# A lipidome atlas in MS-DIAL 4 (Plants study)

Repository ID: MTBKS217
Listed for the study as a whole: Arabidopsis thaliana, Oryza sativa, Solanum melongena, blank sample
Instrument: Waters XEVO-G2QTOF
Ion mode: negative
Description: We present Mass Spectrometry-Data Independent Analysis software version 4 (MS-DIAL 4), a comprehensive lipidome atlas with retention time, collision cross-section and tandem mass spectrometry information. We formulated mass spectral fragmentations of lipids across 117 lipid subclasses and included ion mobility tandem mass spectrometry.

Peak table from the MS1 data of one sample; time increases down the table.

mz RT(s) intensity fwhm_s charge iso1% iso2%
297.8716 118 4.1e2 5 - - -
839.3916 118 3.3e2 2 - - -
695.4752 118 3.1e2 6 - - -
159.9733 118 5.5e2 3 - - -
112.9995 118 4.0e2 4 - - -
361.1537 118 3.3e2 3 - - -
670.2068 118 3.2e2 3 - - -
129.9348 118 2.7e2 6 - - -
706.1739 119 6.1e2 3 - - -
659.3257 119 4.6e2 2 - - -
195.8117 119 3.7e2 7 - - -
742.4143 119 2.5e2 5 - - -
643.2972 119 6.1e2 3 - - -
630.3565 119 5.8e2 2 - - -
663.2545 119 3.6e2 3 - - -
736.4409 119 2.5e2 2 - - -
229.8747 119 2.4e2 2 - - -
645.2520 120 5.9e2 3 - - -
769.4279 120 3.2e2 3 - - -
320.7208 120 2.9e2 2 - - -
322.7121 120 2.5e2 2 - - -
221.8424 120 6.8e2 10 - - -
299.8698 121 4.9e2 4 - - -
136.0525 121 3.6e2 7 - - -
197.8053 122 4.7e2 2 - - -
564.2990 122 7.5e2 3 - - -
159.9776 122 4.7e2 3 - - -
102.9506 122 2.9e2 2 - - -
124.0512 122 4.0e2 3 - - -
339.9246 122 2.8e2 2 - - -
299.0046 122 3.0e2 2 - - -
177.9024 122 2.6e2 2 - - -
195.8084 123 4.6e2 2 - - -
695.4621 123 4.6e2 1 - - -
713.4104 123 5.6e2 5 1 47 -
119.9070 123 2.6e2 2 - - -
915.4963 123 5.5e2 4 - - -
656.2016 124 4.6e2 4 - - -
351.0764 124 3.3e2 4 - - -
259.8138 124 3.1e2 5 - - -
197.8090 124 5.4e2 6 - - -
322.7139 124 2.8e2 3 - - -
101.9305 124 5.4e2 2 - - -
916.5091 124 3.4e2 3 - - -
693.4490 124 2.9e2 6 - - -
195.8136 125 4.2e2 2 - - -
200.8594 125 3.9e2 5 - - -
771.4422 125 2.5e2 6 - - -
297.8632 125 3.7e2 1 - - -
353.0884 125 3.5e2 6 - - -
657.2055 125 3.0e2 2 - - -
916.5000 125 2.9e2 3 - - -
299.8660 126 2.9e2 3 - - -
259.8172 126 2.8e2 2 - - -
142.8863 126 2.6e2 2 - - -
137.0097 126 3.0e2 3 - - -
671.4632 126 2.9e2 8 - - -
195.8092 126 6.3e2 2 - - -
110.0431 126 2.6e2 3 - - -
678.3551 127 5.3e2 5 - - -
672.4631 127 4.0e2 3 - - -
678.3629 128 6.7e2 5 - - -
662.3364 128 5.9e2 5 1 38 -
1176.7453 128 4.1e2 3 - - -
563.3468 128 2.7e2 5 - - -
682.3074 128 3.8e2 4 - - -
724.3472 128 3.8e2 5 - - -
756.3023 128 3.5e2 3 - - -
769.4457 128 2.6e2 5 - - -
725.3502 129 3.3e2 3 1 45 -
231.9338 129 3.2e2 4 - - -
125.0385 129 3.0e2 3 - - -
770.4389 129 2.7e2 3 - - -
627.3659 129 5.3e2 4 - - -
648.4038 129 3.4e2 4 - - -
199.8041 129 3.2e2 3 - - -
669.4558 129 2.5e2 5 - - -
883.4996 129 2.5e2 2 - - -
187.9430 129 2.5e2 5 - - -
663.4188 129 2.4e2 3 - - -
837.5072 130 6.3e2 3 - - -
821.5182 130 6.0e2 3 - - -
494.3014 130 4.4e2 4 - - -
351.0741 130 3.0e2 3 - - -
605.3571 130 5.5e2 5 - - -
144.8805 130 4.2e2 9 - - -
867.5085 130 4.1e2 4 - - -
769.4293 130 2.9e2 3 - - -
399.9295 130 2.5e2 3 - - -
195.8121 131 4.3e2 5 - - -
320.7131 131 3.6e2 2 - - -
595.3307 131 3.3e2 2 - - -
261.8924 132 3.0e2 8 - - -
123.0563 132 3.1e2 2 - - -
851.5337 132 2.8e2 2 - - -
160.8423 132 2.8e2 4 - - -
134.0353 132 2.4e2 8 - - -
221.8424 133 8.0e2 4 - - -
297.8643 133 4.4e2 3 - - -
125.0344 133 2.9e2 3 - - -
697.4952 133 2.4e2 3 - - -
263.8876 133 3.0e2 3 - - -
447.0927 133 2.4e2 1 - - -
159.9774 133 5.6e2 3 - - -
279.8625 133 2.8e2 1 - - -
695.4611 134 6.5e2 2 - - -
389.2523 134 3.1e2 3 - - -
142.8818 134 3.0e2 4 - - -
106.0406 134 2.6e2 2 - - -
399.2740 134 8.2e2 2 - - -
341.9190 134 3.0e2 2 - - -
124.0514 135 3.2e2 4 - - -
478.1385 135 3.0e2 3 - - -
259.8198 135 3.6e2 4 - - -
116.9273 135 2.8e2 3 - - -
322.7124 135 3.2e2 7 - - -
196.8859 136 3.1e2 3 - - -
129.9350 136 2.8e2 5 - - -
317.8292 136 2.5e2 7 - - -
115.9214 136 3.6e2 2 - - -
200.8587 136 4.9e2 12 - - -
261.8923 136 3.9e2 5 - - -
199.8567 136 3.5e2 1 - - -
694.4466 136 2.5e2 2 - - -
123.0564 136 3.7e2 4 - - -
199.8055 137 4.4e2 3 - - -
299.8700 137 4.8e2 4 - - -
162.8378 137 3.1e2 3 - - -
110.0350 137 3.0e2 2 - - -
145.9235 137 2.4e2 1 - - -
840.4777 137 3.8e2 2 - - -
148.0539 137 2.5e2 6 - - -
823.4838 138 5.8e2 2 - - -
297.8674 138 5.3e2 5 - - -
259.8152 138 4.9e2 5 - - -
671.4760 138 3.6e2 3 - - -
353.0868 138 3.6e2 6 - - -
145.9281 138 3.5e2 3 - - -
697.4872 138 2.9e2 2 - - -
148.0495 138 3.6e2 5 - - -
263.8924 138 2.8e2 5 - - -
322.7168 138 2.7e2 3 - - -
839.4850 138 4.3e2 2 - - -
107.0243 139 2.5e2 2 - - -
669.4599 139 3.0e2 2 - - -
129.9358 139 2.7e2 3 - - -
159.9788 139 5.0e2 3 - - -
124.0477 139 2.4e2 3 - - -
160.8426 140 3.6e2 2 - - -
249.9779 140 4.2e2 1 - - -
351.0704 140 3.8e2 6 - - -
695.4535 140 3.6e2 3 - - -
772.4623 140 3.0e2 2 - - -
256.9555 140 2.4e2 2 - - -
197.8079 140 6.6e2 6 - - -
695.4685 140 5.8e2 8 - - -
399.9202 140 2.9e2 2 - - -
868.4265 140 7.5e2 3 - - -
261.8960 140 2.9e2 3 - - -
353.0928 141 2.7e2 4 - - -
124.0532 141 3.0e2 1 - - -
144.9233 141 7.9e2 25 - - -
351.0752 141 2.5e2 3 - - -
174.9553 141 2.5e2 2 - - -
322.7120 142 3.2e2 1 - - -
756.4505 142 3.0e2 3 - - -
153.8665 143 2.8e2 4 - - -
638.3649 143 7.8e2 3 - - -
500.0702 143 7.5e2 3 - - -
423.1455 143 4.6e2 4 - - -
106.0409 143 4.2e2 9 - - -
658.4050 144 7.3e2 4 - - -
422.1384 144 6.6e2 4 - - -
379.1456 144 4.5e2 4 - - -
657.3654 144 3.5e2 2 - - -
321.7687 144 2.9e2 5 - - -
136.0489 144 2.7e2 4 - - -
116.9262 144 3.6e2 5 - - -
659.4242 144 3.1e2 3 - - -
406.1452 145 8.0e2 3 - - -
663.4366 145 3.0e2 5 - - -
353.0886 145 3.0e2 5 - - -
148.0508 145 2.8e2 5 - - -
637.3892 146 7.0e2 5 - - -
136.0532 146 3.9e2 6 - - -
144.8815 146 3.8e2 8 - - -
696.4521 146 2.9e2 5 - - -
759.3939 146 6.3e2 2 - - -
116.9303 146 6.0e2 5 - - -
425.1493 146 2.8e2 5 - - -
115.9216 148 2.9e2 7 - - -
869.4727 148 4.2e2 2 - - -
693.4565 148 3.8e2 11 - - -
219.8476 148 8.1e2 2 - - -
663.4148 148 4.6e2 5 - - -
101.9370 148 4.3e2 2 - - -
320.7135 148 2.6e2 3 - - -
669.4550 149 3.0e2 2 - - -
197.8063 149 3.9e2 4 - - -
637.3826 149 3.1e2 1 - - -
